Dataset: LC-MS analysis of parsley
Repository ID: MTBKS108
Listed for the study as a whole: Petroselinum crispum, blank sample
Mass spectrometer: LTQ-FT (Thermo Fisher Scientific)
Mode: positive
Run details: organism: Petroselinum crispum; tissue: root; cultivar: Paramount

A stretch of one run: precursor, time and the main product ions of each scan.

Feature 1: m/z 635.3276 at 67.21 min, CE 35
- Big peaks [50-100%]: 359.2534, 505.2606, 506.3276
- Mid-size peaks [10-50%]: 297.0117, 360.2553, 384.3110, 385.3586, 402.2992, 403.2713, 487.2695, 488.1958, 559.3854, 560.3559
- Small peaks [0-10%]: 209.1016

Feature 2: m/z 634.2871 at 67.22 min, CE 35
- Big peaks [50-100%]: 359.2452, 505.2083
- Mid-size peaks [10-50%]: 209.1337, 297.0827, 358.3915, 384.2961, 402.2150, 487.2302, 488.3964, 559.3246
- Small peaks [0-10%]: 313.1817, 385.2949, 386.3841, 616.4524

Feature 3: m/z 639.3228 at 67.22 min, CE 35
- Big peaks [50-100%]: 362.1797, 509.2652, 510.3004
- Mid-size peaks [10-50%]: 361.1702, 363.2426, 364.2600, 405.2531, 406.2366, 492.4384, 507.2240, 508.2360, 563.2295
- Small peaks [0-10%]: 212.2170, 621.5717

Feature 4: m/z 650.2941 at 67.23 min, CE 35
- Big peaks [50-100%]: 503.3925
- Mid-size peaks [10-50%]: 299.1659, 317.0862, 446.2516, 475.2643, 485.4672, 521.2429, 575.3740, 632.4115
- Small peaks [0-10%]: 271.1562, 311.0462, 313.0433, 325.2105, 379.1705

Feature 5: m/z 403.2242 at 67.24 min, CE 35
- Big peaks [50-100%]: 385.2260, 386.2372
- Mid-size peaks [10-50%]: 211.1103, 234.0629, 274.2986, 357.2383, 358.3784, 368.2635, 375.3515
- Small peaks [0-10%]: 259.3279, 340.1996, 342.3677

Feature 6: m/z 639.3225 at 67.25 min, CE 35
- Big peaks [50-100%]: 509.2893, 510.2107
- Mid-size peaks [10-50%]: 211.1255, 361.2493, 362.2217, 363.2162, 364.2075, 404.9426, 406.2786, 507.3505, 508.3320
- Small peaks [0-10%]: 212.1037, 407.2119, 564.2797

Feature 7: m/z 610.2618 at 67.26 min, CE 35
- Big peaks [50-100%]: 592.2896
- Mid-size peaks [10-50%]: 463.2852

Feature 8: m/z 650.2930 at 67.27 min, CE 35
- Big peaks [50-100%]: 503.3164
- Mid-size peaks [10-50%]: 299.1461, 311.0210, 400.4067, 446.2828, 521.2549, 575.3854, 632.4842
- Small peaks [0-10%]: 271.1957, 357.1412, 378.9465, 461.4246, 475.3121, 485.5073

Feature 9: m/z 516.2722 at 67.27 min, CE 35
- Big peaks [50-100%]: 336.1066
- Mid-size peaks [10-50%]: 324.2509, 387.3236, 498.3469, 499.4110
- Small peaks [0-10%]: 302.1407, 307.1691, 319.1265, 320.1313, 369.2554, 370.2398, 453.3651

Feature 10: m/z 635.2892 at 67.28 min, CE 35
- Big peaks [50-100%]: 359.2369, 505.2335
- Mid-size peaks [10-50%]: 297.0635, 358.3337, 360.2575, 384.3239, 402.1779, 487.2139, 488.2719, 506.3394, 559.2781
- Small peaks [0-10%]: 209.1213, 385.2729, 386.2792

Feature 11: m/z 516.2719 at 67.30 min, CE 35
- Big peaks [50-100%]: 336.1949
- Mid-size peaks [10-50%]: 324.2321, 387.2236, 498.3618, 499.2935
- Small peaks [0-10%]: 302.2009, 307.1355, 319.1984, 369.2910, 392.1221, 454.3446, 470.2832

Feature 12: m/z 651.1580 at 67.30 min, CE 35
- Big peaks [50-100%]: 271.1265, 519.2088
- Mid-size peaks [10-50%]: 446.1173, 503.3250
- Small peaks [0-10%]: 299.1113, 316.9333, 433.1774, 475.3021, 485.3360, 504.3858, 521.3614, 565.1837

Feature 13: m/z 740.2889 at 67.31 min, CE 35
- Big peaks [50-100%]: 722.3051
- Mid-size peaks [10-50%]: 590.2109, 665.2497, 721.2808
- Small peaks [0-10%]: 593.3232, 647.3812, 664.2579, 704.2791

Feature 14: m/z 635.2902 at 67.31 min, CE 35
- Big peaks [50-100%]: 359.2193, 505.2289
- Mid-size peaks [10-50%]: 209.0188, 297.1355, 358.3694, 360.2616, 384.3217, 385.2856, 402.2180, 487.2411, 488.3157, 506.2640
- Small peaks [0-10%]: 559.2939, 560.4130

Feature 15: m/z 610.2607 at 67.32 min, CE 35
- Big peaks [50-100%]: 592.3610
- Mid-size peaks [10-50%]: 463.3099, 535.1339

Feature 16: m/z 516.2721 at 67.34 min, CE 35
- Big peaks [50-100%]: 336.1973
- Mid-size peaks [10-50%]: 324.2562, 387.3237, 498.2889, 499.3101
- Small peaks [0-10%]: 307.2606, 319.1834, 369.3165, 370.3489, 454.3442

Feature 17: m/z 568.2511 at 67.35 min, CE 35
- Big peaks [50-100%]: 308.1257, 326.0634, 549.6951, 550.3439
- Mid-size peaks [10-50%]: 178.9226, 181.1086, 290.1133, 388.3209, 403.2932, 421.3785, 475.3432, 523.2756, 558.6384, 559.4245

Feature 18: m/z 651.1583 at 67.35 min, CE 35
- Big peaks [50-100%]: 271.0915, 519.0893
- Mid-size peaks [10-50%]: 503.3757
- Small peaks [0-10%]: 299.1807, 433.1346, 475.1619, 521.2933, 565.0886

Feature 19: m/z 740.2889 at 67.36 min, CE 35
- Big peaks [50-100%]: 722.3174
- Mid-size peaks [10-50%]: 590.2313, 665.4658, 721.5995
- Small peaks [0-10%]: 444.0681, 515.2890, 554.6787, 569.4151, 572.6809, 592.3575, 593.4863, 664.6965, 708.0842, 722.9328

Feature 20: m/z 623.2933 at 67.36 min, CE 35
- Big peaks [50-100%]: 476.2966
- Mid-size peaks [10-50%]: 477.3338

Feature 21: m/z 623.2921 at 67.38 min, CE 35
- Big peaks [50-100%]: 476.3033
- Mid-size peaks [10-50%]: 477.3413

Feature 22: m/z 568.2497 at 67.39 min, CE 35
- Big peaks [50-100%]: 308.1020, 326.0801, 550.3174
- Mid-size peaks [10-50%]: 179.0162, 275.2555, 290.1437, 388.4361, 406.2851, 421.2821, 439.4295, 523.3420, 549.3509, 558.4482, 559.4216

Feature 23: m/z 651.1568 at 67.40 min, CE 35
- Big peaks [50-100%]: 271.0710, 519.1290
- Small peaks [0-10%]: 433.1740, 475.1900, 503.3399, 521.2036, 565.1231

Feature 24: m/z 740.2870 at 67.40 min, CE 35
- Big peaks [50-100%]: 722.4344
- Mid-size peaks [10-50%]: 590.3621, 593.4471, 665.1752, 721.5993
- Small peaks [0-10%]: 548.3694, 554.9449, 592.4453, 618.0258, 647.4824, 650.3826, 655.5281, 680.7380, 694.0858

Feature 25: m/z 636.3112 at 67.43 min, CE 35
- Big peaks [50-100%]: 361.2236, 507.2252
- Mid-size peaks [10-50%]: 211.0857, 404.3886
- Small peaks [0-10%]: 274.0982, 315.1906, 387.4528, 403.7556, 490.3199, 561.4214

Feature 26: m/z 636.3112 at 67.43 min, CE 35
- Big peaks [50-100%]: 361.2328, 507.2608, 508.2970
- Mid-size peaks [10-50%]: 211.0880, 362.3130, 404.1902, 490.1921
- Small peaks [0-10%]: 274.1042, 315.2071, 387.2540, 405.2754, 491.4070, 561.4227, 562.4299

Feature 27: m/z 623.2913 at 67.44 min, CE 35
- Big peaks [50-100%]: 476.2971
- Mid-size peaks [10-50%]: 477.3524

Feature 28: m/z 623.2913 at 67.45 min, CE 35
- Big peaks [50-100%]: 476.3319, 477.3476
- Small peaks [0-10%]: 478.3499

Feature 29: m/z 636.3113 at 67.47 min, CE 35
- Big peaks [50-100%]: 361.1990, 507.2045
- Mid-size peaks [10-50%]: 211.0673, 404.3354, 490.2843
- Small peaks [0-10%]: 274.1520, 315.1099, 387.3093, 561.4430

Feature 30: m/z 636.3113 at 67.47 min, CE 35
- Big peaks [50-100%]: 361.2252, 507.2607
- Mid-size peaks [10-50%]: 210.9425, 362.2993, 404.1921, 508.2212
- Small peaks [0-10%]: 274.1216, 315.1201, 387.3299, 405.3555, 490.2675, 491.3173, 561.3716

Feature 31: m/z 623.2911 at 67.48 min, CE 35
- Big peaks [50-100%]: 476.3444, 477.3140
- Small peaks [0-10%]: 478.3696

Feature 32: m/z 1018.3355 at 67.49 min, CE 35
- Big peaks [50-100%]: 889.2959
- Mid-size peaks [10-50%]: 611.2649, 814.3850, 871.3396, 888.5939, 943.3379, 1000.4282
- Small peaks [0-10%]: 536.1049, 572.3137, 647.1230, 740.3369, 776.2698, 802.4735, 813.5161

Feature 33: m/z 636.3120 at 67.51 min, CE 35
- Big peaks [50-100%]: 361.1691, 507.2893
- Mid-size peaks [10-50%]: 211.0871, 404.2220, 490.3317, 506.6794, 561.3937
- Small peaks [0-10%]: 274.1037, 315.0692, 387.3368

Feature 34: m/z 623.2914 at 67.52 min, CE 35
- Big peaks [50-100%]: 476.3615, 477.3268
- Small peaks [0-10%]: 478.3438

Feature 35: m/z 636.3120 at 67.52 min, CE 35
- Big peaks [50-100%]: 361.1812, 507.2092, 508.3245
- Mid-size peaks [10-50%]: 362.1506, 404.1559, 405.2303, 490.3242
- Small peaks [0-10%]: 211.0935, 274.1583, 315.2419, 415.2426, 561.3516, 562.4150, 619.4057

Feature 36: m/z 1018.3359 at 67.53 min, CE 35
- Big peaks [50-100%]: 889.3225
- Mid-size peaks [10-50%]: 647.1506, 814.3373, 871.3502, 888.6060, 943.3177, 1000.3467
- Small peaks [0-10%]: 536.2389, 542.2356, 572.2888, 611.2878, 740.4827, 776.1564, 802.2994

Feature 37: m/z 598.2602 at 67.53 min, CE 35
- Big peaks [50-100%]: 451.3273, 548.3253, 566.2493, 580.3533
- Mid-size peaks [10-50%]: 419.3534, 469.3113, 491.2913, 523.3492
- Small peaks [0-10%]: 437.2946, 505.2413, 554.4581

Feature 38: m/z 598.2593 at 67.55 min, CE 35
- Big peaks [50-100%]: 451.3650, 523.2564, 548.3155, 566.2743, 580.3583
- Mid-size peaks [10-50%]: 419.3524, 437.3118, 469.3564
- Small peaks [0-10%]: 418.4907, 463.0527, 491.2939, 505.3412, 530.2905, 579.6315

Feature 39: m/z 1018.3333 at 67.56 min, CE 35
- Big peaks [50-100%]: 889.2469
- Mid-size peaks [10-50%]: 814.3337, 871.2823, 943.3151
- Small peaks [0-10%]: 572.1427, 611.1965, 647.2535, 740.1648, 776.2665, 802.3318, 999.8256, 1000.5125

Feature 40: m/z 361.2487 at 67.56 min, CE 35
- Big peaks [50-100%]: 162.0207, 206.0598, 207.1004, 284.1918, 326.3229, 343.2476
- Mid-size peaks [10-50%]: 148.0134, 161.1273, 189.0881, 200.1378, 205.0842, 298.2536, 308.2777, 325.2838

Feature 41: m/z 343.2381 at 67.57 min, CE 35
- Big peaks [50-100%]: 205.0567, 233.1024, 325.3080
- Mid-size peaks [10-50%]: 193.1080, 219.1699, 245.1923, 247.1284, 284.2875, 326.3349
- Small peaks [0-10%]: 231.1449, 259.1318, 261.2491, 273.1645, 301.3189

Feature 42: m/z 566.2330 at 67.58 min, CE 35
- Big peaks [50-100%]: 522.2772
- Mid-size peaks [10-50%]: 271.0604, 433.1537
- Small peaks [0-10%]: 447.3631, 491.2453, 504.3699, 548.3806

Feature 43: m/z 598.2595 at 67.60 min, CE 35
- Big peaks [50-100%]: 451.2824, 548.3823, 566.3099, 580.4190
- Mid-size peaks [10-50%]: 419.3275, 437.2703, 469.3292, 523.2556
- Small peaks [0-10%]: 418.3884, 491.4133, 505.3279, 579.7554

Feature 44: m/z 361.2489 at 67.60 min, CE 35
- Big peaks [50-100%]: 162.0083, 207.1497, 284.2069, 326.3037, 343.2467
- Mid-size peaks [10-50%]: 148.0278, 161.0528, 189.0523, 200.1148, 205.1123, 206.0999, 298.2967, 308.2573
- Small peaks [0-10%]: 159.9684

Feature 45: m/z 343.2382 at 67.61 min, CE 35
- Big peaks [50-100%]: 205.0488, 233.1324, 325.3207, 326.2244
- Mid-size peaks [10-50%]: 193.1337, 219.0956, 245.2054, 247.2280, 273.2213, 284.2247
- Small peaks [0-10%]: 231.1425, 243.2874, 259.1678, 301.2964

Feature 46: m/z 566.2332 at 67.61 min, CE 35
- Big peaks [50-100%]: 522.2527
- Mid-size peaks [10-50%]: 271.0661, 491.3502
- Small peaks [0-10%]: 272.1023, 433.2382, 447.3027, 504.4016, 548.2573

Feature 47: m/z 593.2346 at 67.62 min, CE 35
- Big peaks [50-100%]: 560.4689, 575.2141
- Mid-size peaks [10-50%]: 447.2305, 448.2299, 466.3585, 482.2910, 530.3408, 547.2184, 557.2131, 558.2749, 561.5204, 565.4166, 576.2715
- Small peaks [0-10%]: 540.2078

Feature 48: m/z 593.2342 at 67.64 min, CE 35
- Big peaks [50-100%]: 575.2478
- Mid-size peaks [10-50%]: 446.3598, 447.2739, 448.3016, 466.4621, 482.3514, 530.3660, 557.2767, 558.3549, 560.4547, 561.5594, 576.3690
- Small peaks [0-10%]: 547.3085, 565.3898

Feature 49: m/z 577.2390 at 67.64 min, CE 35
- Big peaks [50-100%]: 559.3099
- Mid-size peaks [10-50%]: 430.2937, 448.3317, 496.3220, 514.3677, 524.3503, 531.2828, 541.3129, 542.3792, 558.6122, 560.3460
- Small peaks [0-10%]: 402.3580, 429.3376, 513.4590

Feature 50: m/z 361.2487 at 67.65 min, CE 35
- Big peaks [50-100%]: 162.0198, 206.0810, 207.1087, 284.1830, 326.2769, 343.3278
- Mid-size peaks [10-50%]: 148.0269, 161.1039, 188.9619, 199.9902, 205.0865, 272.1368, 298.2242, 308.3409

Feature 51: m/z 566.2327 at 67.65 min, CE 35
- Big peaks [50-100%]: 522.2791
- Mid-size peaks [10-50%]: 271.1632, 491.1703
- Small peaks [0-10%]: 272.2048, 433.0627, 447.2852, 504.3792, 548.3255

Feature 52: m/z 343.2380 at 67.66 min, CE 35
- Big peaks [50-100%]: 205.0402, 233.1509, 325.3057
- Mid-size peaks [10-50%]: 193.1209, 245.2112, 284.1788, 326.3537
- Small peaks [0-10%]: 219.1763, 231.1871, 247.2776, 259.1756, 261.1123, 273.2582, 301.2583

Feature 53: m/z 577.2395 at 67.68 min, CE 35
- Big peaks [50-100%]: 559.2287
- Mid-size peaks [10-50%]: 430.2752, 448.2518, 496.2712, 514.3339, 524.3936, 531.2921, 541.2718, 542.3414, 560.3569
- Small peaks [0-10%]: 401.3205, 412.2866, 513.3010, 523.3663

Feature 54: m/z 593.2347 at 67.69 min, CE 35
- Big peaks [50-100%]: 575.3172
- Mid-size peaks [10-50%]: 446.3021, 447.1981, 448.2780, 482.2465, 512.2627, 530.2729, 547.3533, 557.2264, 558.2607, 560.5390, 565.4285, 574.5198, 576.3972

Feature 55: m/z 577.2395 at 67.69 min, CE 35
- Big peaks [50-100%]: 559.2735, 560.2874
- Mid-size peaks [10-50%]: 430.2838, 448.2178, 496.2949, 514.2703, 524.3146, 531.3095, 541.2980, 542.2874, 543.3146
- Small peaks [0-10%]: 449.2548, 513.2052, 561.3723

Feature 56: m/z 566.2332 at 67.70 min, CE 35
- Big peaks [50-100%]: 523.3335
- Mid-size peaks [10-50%]: 308.1751, 326.0774, 388.2972, 421.2542, 448.2609, 466.3665, 492.0992, 493.1984, 524.4316, 549.5369, 550.4963, 558.9048
- Small peaks [0-10%]: 493.9128

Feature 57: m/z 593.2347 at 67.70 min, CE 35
- Big peaks [50-100%]: 575.2551, 576.2767
- Mid-size peaks [10-50%]: 446.4677, 447.2395, 448.2081, 466.3254, 482.2327, 483.2975, 530.2250, 531.2778, 547.2691, 548.3074, 558.2701, 577.3049

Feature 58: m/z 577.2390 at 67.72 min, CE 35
- Big peaks [50-100%]: 559.3256
- Mid-size peaks [10-50%]: 430.3179, 448.2507, 513.5136, 514.3134, 524.2892, 531.3428, 541.2719, 542.2686, 560.2794
- Small peaks [0-10%]: 412.3235, 495.7834, 496.4045, 558.4214

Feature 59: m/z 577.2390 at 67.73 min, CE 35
- Big peaks [50-100%]: 559.2911, 560.3046
- Mid-size peaks [10-50%]: 430.3040, 448.2462, 496.3094, 514.3527, 524.3072, 531.2925, 541.3149, 542.2701
- Small peaks [0-10%]: 402.3082, 412.3182, 532.3000, 543.3337

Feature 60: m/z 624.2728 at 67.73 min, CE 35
- Big peaks [50-100%]: 476.3237, 477.3660
- Mid-size peaks [10-50%]: 217.1232, 279.1892, 346.1119
- Small peaks [0-10%]: 478.3425, 495.3624, 606.4774

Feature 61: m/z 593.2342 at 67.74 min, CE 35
- Big peaks [50-100%]: 575.3040, 576.2724
- Mid-size peaks [10-50%]: 446.0810, 447.2111, 448.2628, 466.3392, 482.1755, 483.2570, 530.2905, 548.2965, 557.3834, 558.3051, 559.3052, 566.4449

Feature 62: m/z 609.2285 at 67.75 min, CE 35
- Big peaks [50-100%]: 591.2911
- Mid-size peaks [10-50%]: 462.2930, 534.1983, 563.3364, 581.3325, 592.2903
- Small peaks [0-10%]: 480.2602, 483.3723, 533.2637, 536.3376, 556.3682, 564.1311, 573.2569, 590.6345

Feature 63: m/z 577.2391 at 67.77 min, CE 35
- Big peaks [50-100%]: 559.2860, 560.3058
- Mid-size peaks [10-50%]: 430.3253, 448.2689, 496.4144, 514.3229, 524.3199, 531.2831, 541.3463, 542.3054
- Small peaks [0-10%]: 402.3910, 412.3754, 513.2892, 543.2653

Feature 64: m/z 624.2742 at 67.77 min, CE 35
- Big peaks [50-100%]: 476.3315, 477.2793
- Mid-size peaks [10-50%]: 217.0643, 279.2202
- Small peaks [0-10%]: 346.1841, 382.1873, 478.2287, 495.1768, 606.3707

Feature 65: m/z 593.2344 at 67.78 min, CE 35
- Big peaks [50-100%]: 575.3154, 576.2515
- Mid-size peaks [10-50%]: 429.2979, 447.1418, 448.2803, 466.4302, 482.2869, 483.3127, 530.3170, 531.3017, 548.2618, 557.2056, 558.2492, 565.3016

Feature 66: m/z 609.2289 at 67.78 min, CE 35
- Big peaks [50-100%]: 591.2266
- Mid-size peaks [10-50%]: 462.4039, 480.3102, 534.1398, 563.3467, 573.3175, 581.2924
- Small peaks [0-10%]: 533.1221, 536.2524, 537.4421, 556.2033, 564.3431, 574.2245, 592.3214

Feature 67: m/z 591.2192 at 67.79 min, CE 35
- Big peaks [50-100%]: 445.3290, 573.2525
- Mid-size peaks [10-50%]: 292.0552, 403.1580, 421.2160, 462.2729, 529.3174, 545.4407, 547.3760, 556.3588, 563.3583, 574.3676
- Small peaks [0-10%]: 444.0889, 528.3952

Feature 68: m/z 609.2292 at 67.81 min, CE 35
- Big peaks [50-100%]: 591.2343
- Mid-size peaks [10-50%]: 462.3367, 534.2677, 563.2670, 581.3859
- Small peaks [0-10%]: 421.1769, 477.2778, 480.2904, 528.3287, 533.1494, 556.2536, 564.3386, 573.2482, 592.3748

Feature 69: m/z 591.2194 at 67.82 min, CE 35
- Big peaks [50-100%]: 573.2946
- Mid-size peaks [10-50%]: 292.1245, 403.1924, 421.1780, 445.2665, 462.3113, 528.3568, 529.4764, 545.3484, 547.3353, 556.3282, 563.4343, 574.3403
- Small peaks [0-10%]: 404.0804

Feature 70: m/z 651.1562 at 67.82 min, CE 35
- Big peaks [50-100%]: 271.0952, 519.2223
- Small peaks [0-10%]: 433.3151, 475.0928, 632.4967, 633.5803

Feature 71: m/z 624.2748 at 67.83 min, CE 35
- Big peaks [50-100%]: 477.3032
- Mid-size peaks [10-50%]: 216.9829, 279.0993, 346.2127, 476.3121
- Small peaks [0-10%]: 495.1906, 559.5452, 606.3105

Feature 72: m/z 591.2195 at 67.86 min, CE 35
- Big peaks [50-100%]: 445.2861, 573.1686
- Mid-size peaks [10-50%]: 291.9938, 403.1655, 421.0200, 462.3890, 528.3486, 545.2786, 547.3659, 556.1531, 574.2866, 581.9911
- Small peaks [0-10%]: 485.4197, 555.3839

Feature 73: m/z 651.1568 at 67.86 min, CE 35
- Big peaks [50-100%]: 271.1653, 519.1485
- Small peaks [0-10%]: 433.2031, 565.1548

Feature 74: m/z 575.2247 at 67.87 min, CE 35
- Big peaks [50-100%]: 547.3230, 557.2166
- Mid-size peaks [10-50%]: 429.3899, 432.2978, 464.3870, 519.4023, 539.3283
- Small peaks [0-10%]: 399.4216, 403.2682, 431.2834, 447.2006, 457.1629, 529.2287, 558.3619

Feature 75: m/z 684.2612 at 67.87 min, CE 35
- Big peaks [50-100%]: 390.2210, 536.2762, 639.7733, 665.3517
- Mid-size peaks [10-50%]: 462.4862, 515.7787, 535.2454, 537.3801, 555.1899, 609.0853, 616.7274, 652.0355, 666.0666, 666.6839

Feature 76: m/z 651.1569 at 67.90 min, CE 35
- Big peaks [50-100%]: 271.0943, 519.1290
- Small peaks [0-10%]: 433.1095, 565.1795

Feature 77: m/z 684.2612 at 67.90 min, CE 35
- Big peaks [50-100%]: 390.1783, 536.3147, 665.9977
- Mid-size peaks [10-50%]: 426.0052, 479.3288, 535.4503, 537.3389, 554.4156, 555.3830, 573.5015, 598.9380, 609.3841, 610.5620, 637.8897

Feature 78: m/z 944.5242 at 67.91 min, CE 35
- Big peaks [50-100%]: 617.7612, 711.4241, 926.2692
- Mid-size peaks [10-50%]: 328.2237, 514.1435, 637.4191, 743.2947, 771.4730, 804.7079, 826.2432, 925.6192

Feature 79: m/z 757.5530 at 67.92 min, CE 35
- Big peaks [50-100%]: 402.8483, 627.3785, 654.6035, 683.8269, 721.0432, 739.2852, 740.2336, 741.8598
- Mid-size peaks [10-50%]: 556.2040, 591.9033, 652.5413, 663.5032, 718.5095, 722.6818

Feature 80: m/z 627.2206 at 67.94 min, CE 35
- Big peaks [50-100%]: 581.4255, 593.4321, 609.4503
- Mid-size peaks [10-50%]: 443.3500, 461.2032, 488.7921, 497.3906, 536.3517, 564.3094, 567.2719, 592.2949, 608.3644
- Small peaks [0-10%]: 487.8895, 551.4222

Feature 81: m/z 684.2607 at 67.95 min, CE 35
- Big peaks [50-100%]: 390.2303, 536.3875, 665.4037, 666.2922
- Mid-size peaks [10-50%]: 351.2766, 460.3454, 535.0691, 581.3346, 586.8898, 591.3176, 609.1551, 625.7071, 661.8199, 674.6560

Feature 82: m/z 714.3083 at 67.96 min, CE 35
- Big peaks [50-100%]: 696.3751
- Mid-size peaks [10-50%]: 238.1223, 274.1461, 279.2271, 405.3121, 423.1260, 630.3465, 660.2697, 678.1971, 695.6310
- Small peaks [0-10%]: 256.1839, 418.1838

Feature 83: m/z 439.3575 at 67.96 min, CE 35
- Big peaks [50-100%]: 191.1805
- Mid-size peaks [10-50%]: 203.2469, 217.1985, 249.1537, 365.6823, 393.3002, 421.3269, 430.1316
- Small peaks [0-10%]: 189.0669, 201.2130, 231.1911, 323.0938, 401.3708, 420.4075

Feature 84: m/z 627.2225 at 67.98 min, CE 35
- Big peaks [50-100%]: 443.3023, 488.8347
- Mid-size peaks [10-50%]: 461.2001, 497.2417, 536.4091, 564.3850, 581.3989, 592.5675, 593.4297, 608.8403, 609.4692
- Small peaks [0-10%]: 488.1301, 498.2559, 563.3198

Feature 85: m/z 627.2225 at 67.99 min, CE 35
- Big peaks [50-100%]: 444.3436, 462.1293, 489.7994, 593.2808, 594.3489, 609.3992, 610.3159
- Mid-size peaks [10-50%]: 443.2660, 498.1417, 499.2188, 536.4273, 567.3583, 581.4258, 582.2683

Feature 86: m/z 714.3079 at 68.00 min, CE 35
- Big peaks [50-100%]: 696.3121
- Mid-size peaks [10-50%]: 238.0951, 274.0893, 279.2429, 405.3225, 423.0747, 630.3126, 660.3179, 678.2578, 695.6400
- Small peaks [0-10%]: 256.0407

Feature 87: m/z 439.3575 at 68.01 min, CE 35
- Big peaks [50-100%]: 191.1001
- Mid-size peaks [10-50%]: 203.0521, 217.2499, 249.1687, 365.6805, 393.4184, 421.2484, 429.9821
- Small peaks [0-10%]: 201.1761, 245.3114, 247.1802, 261.0967, 265.2639, 323.3857

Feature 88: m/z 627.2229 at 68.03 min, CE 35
- Big peaks [50-100%]: 443.3146, 488.7095
- Mid-size peaks [10-50%]: 460.5546, 461.2329, 487.9771, 497.3693, 593.3257, 609.4555
- Small peaks [0-10%]: 551.2634, 552.2270, 581.2681, 608.5240

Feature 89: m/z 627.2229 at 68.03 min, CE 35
- Big peaks [50-100%]: 443.3290, 444.2292, 462.2070, 489.7629
- Mid-size peaks [10-50%]: 461.2249, 481.3595, 488.4703, 499.1813, 553.3381, 582.2719, 593.3279, 609.5818, 610.3298, 619.1534

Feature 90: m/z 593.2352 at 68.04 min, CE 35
- Big peaks [50-100%]: 575.2590
- Mid-size peaks [10-50%]: 294.1895, 429.2805, 446.1886, 447.2408, 482.3431, 512.3380, 530.3327, 547.3489, 557.2043, 558.3234, 565.3173, 576.3425
- Small peaks [0-10%]: 464.3987

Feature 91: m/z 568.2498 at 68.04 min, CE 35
- Big peaks [50-100%]: 308.1409, 550.3517
- Mid-size peaks [10-50%]: 179.0214, 326.1009, 388.3419, 403.3300, 406.3773, 421.3310, 439.2155, 475.4012, 492.3278, 549.3483, 558.6007, 559.3497
